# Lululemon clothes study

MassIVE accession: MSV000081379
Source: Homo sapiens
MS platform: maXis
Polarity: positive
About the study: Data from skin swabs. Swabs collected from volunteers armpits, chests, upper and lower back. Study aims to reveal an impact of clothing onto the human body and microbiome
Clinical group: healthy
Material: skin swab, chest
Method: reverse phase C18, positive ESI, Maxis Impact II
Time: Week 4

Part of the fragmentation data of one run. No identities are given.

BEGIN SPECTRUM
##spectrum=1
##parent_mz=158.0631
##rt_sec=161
MZ, rel_int
95.0851, 100
99.0842, 30
99.9484, 26
113.0937, 66
113.1093, 30
123.0861, 31
125.0848, 27
131.0020, 23
131.9771, 20
132.9788, 18
133.9727, 20
134.0119, 17
134.9888, 28
END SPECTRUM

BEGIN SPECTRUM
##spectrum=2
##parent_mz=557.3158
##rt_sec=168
MZ, rel_int
127.1422, 25
155.1166, 26
169.0813, 28
179.0461, 28
181.0483, 48
182.0474, 26
207.1089, 33
313.1609, 31
313.1947, 32
339.1757, 57
374.8551, 27
410.1902, 28
412.1704, 29
412.7867, 36
481.1155, 26
494.7609, 27
502.6503, 29
557.3193, 100
END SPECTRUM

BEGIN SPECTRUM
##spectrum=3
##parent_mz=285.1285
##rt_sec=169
MZ, rel_int
100.0817, 25
113.0604, 24
123.0439, 26
158.0094, 27
158.0945, 34
160.1141, 20
195.0406, 27
197.1098, 36
202.1094, 25
213.1302, 32
237.0265, 21
238.9990, 25
266.1443, 27
267.1166, 21
267.1716, 38
269.1416, 29
271.1546, 32
285.1314, 100
END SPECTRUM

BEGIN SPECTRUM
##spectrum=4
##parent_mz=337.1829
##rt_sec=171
MZ, rel_int
139.0486, 100
139.1097, 81
156.1364, 88
161.0696, 36
180.0224, 43
199.1331, 41
201.0688, 40
207.1229, 43
211.0767, 35
219.0198, 41
239.1251, 43
257.0676, 36
273.0302, 59
277.1558, 37
285.0857, 48
293.1650, 37
319.1681, 41
327.1008, 40
END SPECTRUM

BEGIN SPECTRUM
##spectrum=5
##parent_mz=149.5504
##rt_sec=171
MZ, rel_int
100.9821, 31
105.0387, 27
105.0712, 29
107.0486, 68
129.0389, 36
145.0179, 17
147.0485, 100
END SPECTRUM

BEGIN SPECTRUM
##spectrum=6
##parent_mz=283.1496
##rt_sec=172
MZ, rel_int
98.9710, 24
109.0188, 31
110.0546, 27
123.0401, 83
127.0544, 23
155.0320, 22
181.0466, 85
184.1041, 22
187.1102, 22
204.0790, 23
205.1244, 31
207.0970, 25
223.0821, 23
225.1124, 48
229.1279, 23
265.0732, 33
267.1165, 27
283.1521, 100
END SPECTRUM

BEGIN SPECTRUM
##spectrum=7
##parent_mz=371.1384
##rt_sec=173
MZ, rel_int
95.0852, 4
133.0977, 6
137.0935, 5
163.1470, 4
170.0872, 4
173.0426, 4
178.1169, 4
182.0453, 4
191.1394, 5
209.1612, 4
272.0701, 4
282.0606, 5
311.1099, 100
311.1618, 6
312.1137, 19
313.1160, 5
351.2313, 4
369.2191, 11
END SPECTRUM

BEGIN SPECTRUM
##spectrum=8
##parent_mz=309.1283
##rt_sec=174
MZ, rel_int
91.0452, 9
93.0648, 8
95.0599, 10
99.0839, 10
123.0946, 10
128.0688, 8
129.0872, 9
145.0514, 9
169.1225, 9
177.9921, 9
181.0513, 9
181.0793, 9
258.2758, 10
263.1215, 9
303.1678, 8
307.1232, 8
307.1550, 21
309.1312, 100
END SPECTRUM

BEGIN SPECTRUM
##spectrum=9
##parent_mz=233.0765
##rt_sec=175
MZ, rel_int
134.0943, 19
138.9996, 21
177.0975, 9
187.0663, 15
189.0900, 13
202.9961, 16
207.0623, 14
211.0156, 12
213.9213, 7
217.1079, 13
233.0762, 100
END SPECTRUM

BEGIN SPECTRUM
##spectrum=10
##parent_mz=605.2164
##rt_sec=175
MZ, rel_int
181.0529, 40
186.1006, 28
296.2070, 26
299.0913, 26
321.1231, 33
365.1943, 32
402.0900, 28
464.8428, 33
473.6951, 26
494.8850, 28
499.6572, 26
506.2762, 28
511.1766, 31
519.4812, 27
603.3204, 30
603.4161, 26
603.6265, 30
605.2210, 100
END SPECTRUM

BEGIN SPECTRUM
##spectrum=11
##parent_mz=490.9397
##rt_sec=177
MZ, rel_int
86.0961, 10
144.0698, 10
146.0943, 8
181.0542, 9
199.1054, 9
243.0272, 8
249.1125, 9
267.1522, 12
285.1375, 8
372.0221, 8
375.6685, 8
421.2172, 10
466.7175, 12
474.7020, 11
488.2142, 8
489.0956, 9
489.2406, 100
490.9396, 17
END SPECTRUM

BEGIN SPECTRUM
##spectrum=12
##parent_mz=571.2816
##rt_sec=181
MZ, rel_int
181.0487, 10
225.0687, 10
240.0994, 8
251.0843, 8
281.1074, 6
285.1314, 8
287.1063, 10
292.1329, 6
307.1154, 7
307.1540, 20
308.1616, 6
309.1443, 100
310.1465, 19
311.1502, 9
331.1148, 7
331.1873, 6
353.2032, 6
516.8714, 7
END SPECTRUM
